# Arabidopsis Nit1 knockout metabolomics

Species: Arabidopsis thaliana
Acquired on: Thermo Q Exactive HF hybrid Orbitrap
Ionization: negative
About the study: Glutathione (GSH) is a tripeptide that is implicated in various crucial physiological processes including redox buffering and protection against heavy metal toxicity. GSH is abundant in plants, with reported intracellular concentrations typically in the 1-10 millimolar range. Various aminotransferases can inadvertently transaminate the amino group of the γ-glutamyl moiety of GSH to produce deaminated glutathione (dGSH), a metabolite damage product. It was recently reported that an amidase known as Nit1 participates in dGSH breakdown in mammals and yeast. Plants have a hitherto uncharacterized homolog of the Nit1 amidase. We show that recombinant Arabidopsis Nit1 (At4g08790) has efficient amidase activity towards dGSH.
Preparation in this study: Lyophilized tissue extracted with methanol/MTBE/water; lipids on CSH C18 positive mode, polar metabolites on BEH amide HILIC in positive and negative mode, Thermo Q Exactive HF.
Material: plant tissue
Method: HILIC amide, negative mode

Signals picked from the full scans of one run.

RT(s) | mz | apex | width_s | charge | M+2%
588 | 101.0232 | 5.2e5 | 14 | - | -
588 | 418.0436 | 3.6e5 | 2 | - | -
588 | 100.9325 | 3.2e5 | 3 | - | -
589 | 244.9641 | 3.0e6 | 6 | 1 | 29
589 | 102.9875 | 8.3e5 | 6 | - | -
589 | 472.9254 | 6.4e5 | 6 | - | -
589 | 131.9778 | 5.9e5 | 3 | - | -
589 | 147.9730 | 5.6e5 | 10 | - | -
589 | 274.0425 | 3.2e5 | 6 | - | -
589 | 729.8832 | 3.0e5 | 3 | - | -
590 | 68.2394 | 2.1e6 | 6 | - | -
590 | 70.9974 | 1.9e6 | 2 | - | -
590 | 86.9926 | 1.6e6 | 7 | 1 | -
590 | 259.0227 | 1.6e6 | 4 | - | -
590 | 401.0344 | 1.4e6 | 2 | - | -
590 | 614.9011 | 1.2e6 | 5 | - | -
590 | 515.0148 | 1.2e6 | 2 | - | -
590 | 68.2406 | 1.2e6 | 6 | - | -
590 | 162.9795 | 7.4e5 | 7 | - | -
590 | 447.0404 | 7.2e5 | 2 | - | -
590 | 68.4896 | 6.1e5 | 6 | - | -
590 | 68.7388 | 5.6e5 | 6 | - | -
590 | 474.9231 | 4.9e5 | 4 | 1 | -
590 | 473.9262 | 4.8e5 | 5 | - | -
590 | 158.4274 | 4.7e5 | 4 | - | -
590 | 326.9974 | 4.3e5 | 2 | - | -
590 | 274.9394 | 4.2e5 | 6 | - | -
590 | 275.0395 | 3.5e5 | 6 | - | -
590 | 68.7400 | 3.3e5 | 6 | - | -
590 | 96.7347 | 3.3e5 | 5 | - | -
590 | 271.7228 | 2.7e5 | 4 | - | -
590 | 68.4908 | 2.4e5 | 4 | - | -
590 | 504.9164 | 1.0e6 | 6 | 1 | -
590 | 615.9022 | 9.6e5 | 4 | - | -
590 | 618.8988 | 3.6e5 | 4 | - | -
591 | 358.9449 | 4.6e5 | 5 | - | -
591 | 730.8809 | 3.8e5 | 4 | 1 | -
591 | 161.0123 | 3.4e5 | 6 | - | -
591 | 586.9059 | 3.4e5 | 4 | 1 | -
591 | 159.5299 | 3.3e5 | 5 | - | -
591 | 728.8822 | 2.8e5 | 3 | - | -
591 | 71.9984 | 2.8e5 | 5 | - | -
591 | 156.5566 | 3.4e5 | 4 | - | -
591 | 391.9371 | 3.1e5 | 4 | - | -
591 | 160.0152 | 3.0e5 | 6 | - | -
592 | 91.0025 | 2.1e6 | 4 | - | -
592 | 503.9195 | 2.0e6 | 6 | - | -
592 | 616.9000 | 9.6e5 | 6 | 1 | -
592 | 158.9660 | 6.0e5 | 5 | - | -
592 | 161.4544 | 3.9e5 | 5 | - | -
592 | 115.0099 | 2.5e5 | 6 | - | -
592 | 278.5517 | 2.2e5 | 4 | - | -
592 | 158.9831 | 2.9e6 | 4 | - | -
592 | 158.9872 | 1.9e6 | 4 | - | -
592 | 158.9892 | 8.5e5 | 4 | - | -
592 | 272.8812 | 8.0e5 | 4 | - | -
592 | 272.9865 | 3.0e5 | 6 | - | -
592 | 160.9392 | 2.5e5 | 5 | - | -
592 | 274.8767 | 2.1e5 | 3 | - | -
593 | 159.0145 | 2.4e6 | 5 | - | -
593 | 158.9714 | 1.8e6 | 5 | - | -
593 | 148.9488 | 4.4e5 | 10 | - | -
593 | 132.9868 | 2.9e5 | 5 | - | -
593 | 303.9123 | 5.4e5 | 3 | - | -
593 | 158.9624 | 3.8e5 | 3 | - | -
593 | 72.9951 | 3.3e5 | 6 | - | -
593 | 518.9119 | 3.2e5 | 2 | - | -
593 | 189.9311 | 2.8e5 | 2 | - | -
593 | 588.9044 | 2.3e5 | 7 | - | -
593 | 177.9723 | 3.2e5 | 4 | - | -
594 | 519.9092 | 2.7e5 | 6 | - | -
594 | 226.9659 | 2.6e5 | 16 | - | -
594 | 290.0401 | 2.2e5 | 4 | - | -
595 | 115.9885 | 2.7e6 | 5 | - | -
595 | 159.0162 | 9.4e5 | 2 | - | -
595 | 273.0459 | 3.1e5 | 3 | - | -
595 | 289.8612 | 2.6e5 | 6 | - | -
596 | 91.0025 | 1.9e6 | 5 | - | -
596 | 131.9860 | 2.5e5 | 4 | - | -
597 | 158.9399 | 1.2e6 | 2 | - | -
597 | 262.9303 | 1.0e6 | 12 | 1 | 58
597 | 272.9729 | 4.4e5 | 3 | - | -
597 | 403.9298 | 1.4e6 | 10 | - | -
597 | 261.9544 | 7.3e5 | 4 | 1 | 25
597 | 405.9274 | 6.6e5 | 8 | 1 | -
597 | 404.9310 | 6.1e5 | 8 | - | -
597 | 72.4870 | 4.9e5 | 10 | - | -
597 | 401.0533 | 4.8e5 | 3 | - | -
597 | 273.0376 | 3.5e5 | 3 | - | -
597 | 96.9589 | 2.8e5 | 2 | - | -
597 | 72.4882 | 2.6e5 | 8 | - | -
597 | 293.9439 | 9.5e5 | 9 | - | -
597 | 517.9107 | 4.5e5 | 6 | - | -
597 | 518.9115 | 2.7e5 | 3 | - | -
599 | 418.0435 | 6.7e5 | 5 | 1 | -
599 | 309.9377 | 5.6e5 | 9 | - | -
599 | 606.0756 | 2.9e5 | 2 | - | -
599 | 112.9361 | 2.5e5 | 6 | - | -
599 | 280.9215 | 2.4e5 | 8 | - | -
599 | 129.9353 | 2.2e5 | 11 | - | -
